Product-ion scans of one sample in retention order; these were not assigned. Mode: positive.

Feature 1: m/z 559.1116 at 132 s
m/z Abund
135.0404 7
145.0309 5
163.0387 100
164.0418 7
203.0534 7
377.0822 38
378.0846 4
378.9915 5
391.0125 5
409.0214 15

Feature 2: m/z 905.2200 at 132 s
m/z Abund
163.0389 100
164.0428 13
374.0761 86
429.0681 7
551.1229 73
551.6251 30
552.1269 18
585.1155 24
747.1432 26
748.1450 9

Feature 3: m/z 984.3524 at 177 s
m/z Abund
125.0560 7
142.0865 39
160.0962 83
177.0543 100
178.0584 12
322.1505 47
323.1535 7
339.1086 31
501.1606 8
984.3546 34

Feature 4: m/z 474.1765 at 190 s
m/z Abund
123.0439 7
145.0277 4
165.0544 8
177.0548 19
222.1122 100
223.1159 14
236.1277 10
293.1861 5
310.2122 4
457.2345 4

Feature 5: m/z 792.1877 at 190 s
m/z Abund
303.0394 17
331.1000 32
409.1820 100
411.1682 24
427.1255 17
465.1027 28
476.0863 16
487.0873 14
633.1409 86
634.1476 18

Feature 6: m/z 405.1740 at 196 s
m/z Abund
86.0958 13
187.1436 12
273.1405 10
316.6570 16
317.1562 9
339.6599 5
405.1736 100

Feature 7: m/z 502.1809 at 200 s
m/z Abund
147.0448 9
191.0346 83
192.0360 8
219.0280 100
236.0559 80
311.0903 64
312.0943 11
339.0852 31
340.0882 8
356.1125 25

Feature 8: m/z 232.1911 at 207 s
m/z Abund
95.0852 4
105.0691 4
115.0555 5
119.0861 4
133.0992 3
142.0648 35
170.0598 100
170.1904 3
171.0636 10
202.0856 4

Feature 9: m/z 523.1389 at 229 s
m/z Abund
84.0448 6
122.0253 29
130.0507 22
153.0181 100
154.0223 7
163.0376 7
188.0378 11
234.0408 10
251.0688 57
273.0714 6

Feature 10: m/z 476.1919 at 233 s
m/z Abund
121.0657 17
145.0273 18
177.0547 100
178.0581 11
207.0294 20
225.0379 5
237.0393 6
314.1402 47
315.1404 9
327.0859 4

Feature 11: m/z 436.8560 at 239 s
m/z Abund
147.0440 12
148.0464 1
153.0182 19
191.0396 1
273.0756 100
274.0799 13
275.0833 2
279.0374 2
363.0595 1
423.0831 1

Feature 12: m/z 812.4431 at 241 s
m/z Abund
435.2740 6
545.3466 7
574.3738 23
575.3782 7
592.3846 19
593.3891 6
634.3948 16
754.4377 100
755.4410 37
756.4426 7

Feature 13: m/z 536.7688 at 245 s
m/z Abund
161.1323 14
414.3365 16
432.3473 13
457.2058 100
457.7075 51
458.2082 17
527.7637 65
528.2642 42
528.7656 15
536.7677 13

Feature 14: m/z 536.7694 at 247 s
m/z Abund
135.0437 11
163.0391 100
164.0422 11
255.0170 11
273.0265 12
359.0737 11
377.0829 30
457.2056 9
527.7686 9
528.2645 9

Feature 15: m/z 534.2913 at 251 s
m/z Abund
145.0484 12
161.1311 11
255.2108 13
414.3384 13
457.2056 100
457.7095 35
458.2101 12
527.7643 62
528.2652 26
528.7708 15

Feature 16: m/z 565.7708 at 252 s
m/z Abund
457.2063 38
457.7078 18
490.3535 12
512.2431 11
526.7562 39
527.2570 23
535.7614 100
536.2631 59
536.7643 19
565.7722 29

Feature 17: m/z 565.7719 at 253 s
m/z Abund
457.2061 39
457.7078 19
490.3537 11
512.2426 11
526.7562 38
527.2574 23
535.7611 100
536.2632 57
536.7643 19
565.7723 28

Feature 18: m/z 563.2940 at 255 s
m/z Abund
145.0496 10
430.3339 11
457.2048 46
457.7093 17
490.3519 12
526.7562 44
527.2575 20
535.7614 100
536.2625 34
536.7655 15

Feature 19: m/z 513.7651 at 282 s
m/z Abund
135.0447 9
161.1370 6
163.0386 72
353.2300 13
416.3547 30
417.3469 8
442.2020 10
442.7116 7
504.7558 7
513.7652 100

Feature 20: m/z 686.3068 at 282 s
m/z Abund
163.0397 13
257.2263 11
275.2003 17
338.0840 30
555.1225 21
620.2889 28
620.7931 25
621.3002 22
622.0313 21
686.3112 100

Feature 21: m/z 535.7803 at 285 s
m/z Abund
97.0305 3
127.0406 3
145.0487 5
430.3661 7
457.2020 6
457.7102 4
471.2207 3
526.7635 4
527.2718 11
535.7789 100

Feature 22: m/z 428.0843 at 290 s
m/z Abund
147.0437 48
153.0176 90
273.0754 100
274.0769 22
323.0437 11
329.0333 28
347.0439 50
348.0480 13
365.0540 67
366.0560 12

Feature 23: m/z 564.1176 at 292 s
m/z Abund
147.0437 22
153.0177 32
273.0747 100
274.0789 18
305.0331 7
329.0356 15
347.0448 38
348.0502 6
365.0543 32
366.0596 6

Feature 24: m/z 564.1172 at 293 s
m/z Abund
147.0428 21
153.0175 28
273.0755 100
274.0786 16
329.0339 16
347.0434 34
348.0475 8
365.0542 36
366.0559 7
519.2538 20

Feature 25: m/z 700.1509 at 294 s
m/z Abund
147.0440 8
153.0173 9
273.0753 100
274.0804 15
329.0341 11
347.0430 21
365.0554 20
583.0880 7
601.1015 20
602.1066 10

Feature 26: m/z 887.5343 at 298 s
m/z Abund
225.1250 3
237.1332 2
243.1323 2
350.2202 2
515.2972 4
516.3062 1
532.3269 2
609.3764 2
694.4647 1
887.5355 100

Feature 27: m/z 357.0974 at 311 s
m/z Abund
147.0450 2
163.0389 6
177.0185 9
191.0337 100
192.0372 13
195.0295 4
209.0425 4
219.0272 7
237.0374 13
311.0848 2

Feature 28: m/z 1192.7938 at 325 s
m/z Abund
86.0980 6
116.0703 8
155.1192 5
183.1131 10
200.1386 100
201.1450 8
228.1342 26
229.1359 4
341.2195 8
1192.8080 4

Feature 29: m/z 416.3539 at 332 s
m/z Abund
147.1139 5
161.1310 19
255.2107 9
273.2191 23
398.3402 19
399.3198 3
399.3505 4
416.3540 100

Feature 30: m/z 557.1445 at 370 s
m/z Abund
147.0394 7
165.0184 100
166.0213 8
183.0266 17
191.0345 6
273.0004 7
273.0732 7
285.0750 58
286.0793 7
301.0006 4

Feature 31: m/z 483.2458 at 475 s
m/z Abund
83.0847 6
148.9967 46
167.0084 7
183.0394 11
265.2494 8
339.2888 100
340.2911 19
341.2992 7
437.2050 10
483.2460 14

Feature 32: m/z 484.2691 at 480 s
m/z Abund
109.1014 6
127.0152 5
135.1144 6
148.9973 55
167.0067 6
223.0347 5
339.2897 100
340.2920 23
341.2962 5
481.3668 7

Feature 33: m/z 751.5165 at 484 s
m/z Abund
337.2017 6
751.5148 100

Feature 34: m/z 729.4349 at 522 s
m/z Abund
137.0601 31
231.1720 11
249.1848 21
277.1795 97
278.1840 16
337.2781 7
351.2152 10
613.4448 100
614.4490 39
631.4601 7

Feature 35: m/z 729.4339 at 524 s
m/z Abund
137.0576 23
231.1715 12
249.1838 21
277.1796 100
278.1822 19
351.2156 12
603.5461 7
613.4457 95
614.4510 48
615.4521 13

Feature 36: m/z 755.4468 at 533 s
m/z Abund
137.0594 29
231.1750 11
249.1843 21
277.1813 100
278.1832 12
335.2575 7
351.2196 7
611.4277 65
612.4369 31
613.4350 9

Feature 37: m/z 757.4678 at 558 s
m/z Abund
137.0596 25
231.1746 8
249.1857 21
277.1800 85
278.1828 15
337.2743 10
351.2177 10
613.4462 100
614.4506 42
615.4499 11

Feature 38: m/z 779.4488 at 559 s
m/z Abund
184.0740 3
277.1785 4
373.1986 3
499.2032 3
653.4386 95
654.4412 44
655.4521 6
671.4520 6
777.4312 3
779.4465 100

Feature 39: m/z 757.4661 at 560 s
m/z Abund
137.0592 27
231.1741 10
249.1839 19
277.1797 100
278.1836 19
337.2734 10
613.4462 93
614.4493 38
615.4530 7
631.4578 8

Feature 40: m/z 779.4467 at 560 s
m/z Abund
184.0736 4
277.1790 4
317.1767 4
335.1800 5
373.1987 4
653.4390 87
654.4409 34
655.4455 7
671.4522 5
779.4458 100

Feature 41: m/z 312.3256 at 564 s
m/z Abund
88.0764 12
312.3255 100

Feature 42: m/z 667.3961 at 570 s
m/z Abund
148.9968 26
387.1565 7
467.2530 10
519.3857 7
521.4140 6
541.3879 100
542.3903 44
559.3879 9
622.0339 8
667.3969 87

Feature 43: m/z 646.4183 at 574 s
m/z Abund
95.0870 13
148.9967 15
337.2769 9
389.1711 7
497.4178 9
517.3885 7
519.4039 100
520.4081 40
521.4044 9
646.4106 10

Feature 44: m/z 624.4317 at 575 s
m/z Abund
393.9710 2
413.9758 1
415.9733 1
455.9875 2
475.9934 2
477.9889 4
497.4192 2
540.0060 10
558.0159 4
622.0291 100

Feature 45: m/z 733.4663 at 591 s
m/z Abund
137.0597 16
249.1852 22
277.1801 72
278.1831 14
313.2740 13
351.2173 8
589.4451 100
590.4480 39
591.4518 11
607.4539 10

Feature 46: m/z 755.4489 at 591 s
m/z Abund
148.9980 4
184.0734 48
277.1802 10
335.1873 5
613.4445 9
629.4383 100
630.4394 37
631.4443 8
647.4534 7
755.4467 96

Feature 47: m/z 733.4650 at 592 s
m/z Abund
137.0594 23
231.1756 12
249.1853 20
277.1798 84
278.1815 15
313.2730 13
351.2163 8
589.4466 100
590.4484 41
607.4527 9

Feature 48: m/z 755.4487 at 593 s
m/z Abund
148.9981 6
184.0732 45
317.1707 8
335.1801 5
613.4539 6
629.4402 100
630.4443 40
631.4431 9
648.4578 6
755.4469 99

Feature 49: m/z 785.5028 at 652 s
m/z Abund
137.0597 14
249.1833 26
277.1791 82
278.1834 25
337.2693 6
613.4434 100
614.4523 35
615.4515 15
659.4975 16
660.4885 17

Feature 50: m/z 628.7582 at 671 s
m/z Abund
389.2456 8
447.2917 8
505.3367 6
625.4063 7
628.7621 100

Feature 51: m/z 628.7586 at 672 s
m/z Abund
628.0812 5
628.7580 100
629.0930 89

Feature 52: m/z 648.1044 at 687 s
m/z Abund
337.1024 4
409.2737 4
438.2834 4
632.4178 7
648.1038 100

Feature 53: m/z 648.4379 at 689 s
m/z Abund
447.2980 3
467.8056 4
632.0906 3
648.4396 100

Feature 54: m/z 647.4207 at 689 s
m/z Abund
417.2428 8
505.3315 9
525.3463 11
621.4241 10
632.0972 10
647.4255 100

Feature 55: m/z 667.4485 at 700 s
m/z Abund
423.2602 4
481.3060 5
510.3287 4
651.4351 4
651.7593 4
652.4309 4
667.4477 100

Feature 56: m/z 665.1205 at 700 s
m/z Abund
417.2458 77
452.2786 95
481.8098 58
651.4304 100
651.7770 73

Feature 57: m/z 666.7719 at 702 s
m/z Abund
417.2532 6
423.7603 6
475.2860 5
533.3318 8
539.8584 4
651.4255 5
651.7528 6
652.1061 6
666.7703 100

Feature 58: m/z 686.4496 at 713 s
m/z Abund
394.2450 4
417.2434 4
452.2899 4
533.3290 6
539.3510 4
597.8847 4
670.7756 4
671.4568 6
683.4257 5
686.4518 100

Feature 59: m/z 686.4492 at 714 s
m/z Abund
423.2705 5
452.2873 5
472.3098 5
475.2914 6
533.3274 5
539.3604 4
650.4183 4
670.7828 7
671.1144 6
686.4516 100

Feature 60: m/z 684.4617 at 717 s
m/z Abund
233.1794 52
475.2865 77
481.3031 84
533.3298 69
670.7816 100
671.1144 80
671.7817 58

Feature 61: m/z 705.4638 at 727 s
m/z Abund
452.2841 11
649.4257 10
690.1263 16
690.4551 11
705.4653 100

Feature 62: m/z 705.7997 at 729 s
m/z Abund
394.2521 5
417.2489 5
452.2815 7
510.3385 5
533.3263 7
649.4078 6
690.1329 5
690.4674 9
691.1420 6
705.8002 100

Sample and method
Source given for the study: food metagenome
Mass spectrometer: maXis
Method: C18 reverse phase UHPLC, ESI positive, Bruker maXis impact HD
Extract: ethanol-water (19:1)
Food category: food_source_plant
Setting: solid material, frozen
Material: Tomatoes_green_raw
Dataset: GFOP - Food - Beverage - Data set 1
